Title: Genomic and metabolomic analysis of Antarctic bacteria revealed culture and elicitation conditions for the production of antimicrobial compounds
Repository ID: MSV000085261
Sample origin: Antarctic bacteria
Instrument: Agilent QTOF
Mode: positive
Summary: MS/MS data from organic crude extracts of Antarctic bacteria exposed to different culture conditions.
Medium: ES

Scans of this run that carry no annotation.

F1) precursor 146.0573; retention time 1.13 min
50.0143 150
51.0224 999
52.0212 60
53.0016 77
56.9636 134
62.0128 370
65.0373 255
66.0388 56
74.0139 189
75.0232 147
77.0363 251
89.0407 136
90.0445 120

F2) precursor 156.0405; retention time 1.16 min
50.0141 451
51.0198 774
55.9338 307
74.0110 100
77.0348 519
80.0493 939
115.0504 999
128.0583 435
140.0728 162

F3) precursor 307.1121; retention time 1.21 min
51.9417 183
55.9315 477
56.9400 999
62.9303 535
93.0317 91
118.0614 46
120.9614 62
138.0502 553
151.9701 194

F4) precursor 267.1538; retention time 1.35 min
51.9371 174
53.9371 311
55.0142 231
65.0405 296
67.0526 478
114.9006 542
115.0509 94
118.0672 224
127.0538 186
131.0693 999
146.0756 258
165.0623 101
166.0812 417
182.0906 467
196.0757 222
196.9579 50
223.0685 408

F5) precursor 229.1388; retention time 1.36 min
56.9627 693
65.0371 458
66.0312 999
67.0497 170
77.0354 287
79.0497 201
91.0503 52
105.0353 148
105.0707 697
116.0548 119
128.0519 505

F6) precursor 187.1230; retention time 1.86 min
55.0514 229
57.0405 173
58.0660 159
65.0356 310
66.0421 215
71.9879 565
72.9823 169
72.9943 640
77.0392 999
86.0093 474
88.0186 373
91.0498 308
98.9082 621
115.0555 394
117.0522 205
128.0573 299
129.0686 157
162.0378 455

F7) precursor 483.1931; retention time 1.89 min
57.0668 356
59.0471 999
67.0552 164
69.0668 110
77.0398 193
79.0518 522
91.0513 224
92.0572 308
110.0518 284
121.0983 263
134.9840 91
136.0607 271
145.0975 146
195.0844 159
200.0710 247
236.0580 160
427.2364 33

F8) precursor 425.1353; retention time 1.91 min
55.0198 289
77.0396 576
93.0677 465
105.0671 492
116.0575 208
129.0647 807
133.0271 124
133.1009 455
135.1127 285
167.0564 999
195.1688 54
204.0814 521
219.9900 309
247.0851 151

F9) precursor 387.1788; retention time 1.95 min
51.0161 26
53.0316 22
77.0298 506
78.0332 38
79.0446 312
91.0442 79
103.0425 136
105.0580 999
106.0620 77

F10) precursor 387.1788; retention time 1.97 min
51.0168 43
65.0311 25
77.0298 460
79.0451 514
80.0480 54
91.0443 118
103.0418 208
104.0504 35
105.0580 999
106.0602 72
369.8521 20

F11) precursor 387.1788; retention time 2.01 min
51.0173 24
69.0254 21
77.0290 459
78.0324 52
79.0448 443
80.0477 43
91.0420 75
93.0575 20
103.0412 170
105.0576 999
105.0948 33
106.0602 45

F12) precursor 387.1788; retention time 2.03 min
65.0289 49
77.0297 381
78.0315 41
79.0455 336
80.0480 40
91.0446 67
93.0590 31
103.0429 179
104.0454 34
105.0580 999
106.0597 51

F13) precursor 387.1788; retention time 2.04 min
53.0330 24
65.0316 37
69.0275 51
77.0299 494
78.0337 44
79.0451 396
91.0430 83
93.0583 39
103.0424 231
104.0468 33
105.0582 999
106.0592 70

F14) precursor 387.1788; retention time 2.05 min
53.0323 27
65.0318 40
77.0299 480
79.0452 451
80.0479 54
91.0438 107
103.0429 165
104.0464 29
105.0583 999
106.0617 142

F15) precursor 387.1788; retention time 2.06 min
51.0153 37
65.0291 28
77.0298 235
78.0334 32
79.0452 454
80.0485 48
91.0431 81
103.0426 175
105.0589 999
106.0601 77

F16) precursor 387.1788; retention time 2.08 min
51.0171 81
77.0300 292
78.0354 30
79.0445 340
80.0508 25
91.0431 43
103.0433 181
105.0583 999
106.0613 43

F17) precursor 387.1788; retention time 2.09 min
51.0166 22
65.0300 41
66.0391 22
77.0296 429
79.0452 423
80.0473 35
91.0411 24
103.0425 186
104.0459 32
105.0579 999
106.0614 77

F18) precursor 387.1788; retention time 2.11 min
50.0076 22
53.0312 33
65.0308 21
77.0296 345
79.0449 502
91.0425 51
103.0416 172
104.0490 41
105.0575 999
106.0608 80

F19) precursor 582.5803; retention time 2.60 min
55.0641 101
57.0809 999
58.0740 40
67.0662 60
69.0807 95
70.0780 405
71.0990 300
72.1011 64
81.0845 94
83.1011 45
85.1182 96
88.0912 421
89.0958 46
95.1022 113
102.1098 116
106.1042 51
109.1213 31
311.3599 63

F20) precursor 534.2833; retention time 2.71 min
55.0466 55
57.0253 50
65.0280 31
67.0445 23
69.0251 88
70.0335 23
71.0407 25
77.0295 105
79.0451 47
83.0383 152
91.0411 56
93.0589 127
103.0400 33
105.0575 999
106.0603 121
111.0351 22
119.0343 114
291.8105 42

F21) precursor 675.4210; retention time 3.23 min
53.0370 794
55.0569 433
93.0717 112
107.0836 999
108.0904 120
119.0814 526
135.0810 387
171.1139 55
177.0966 223
257.1246 101
331.1220 184
659.4763 123
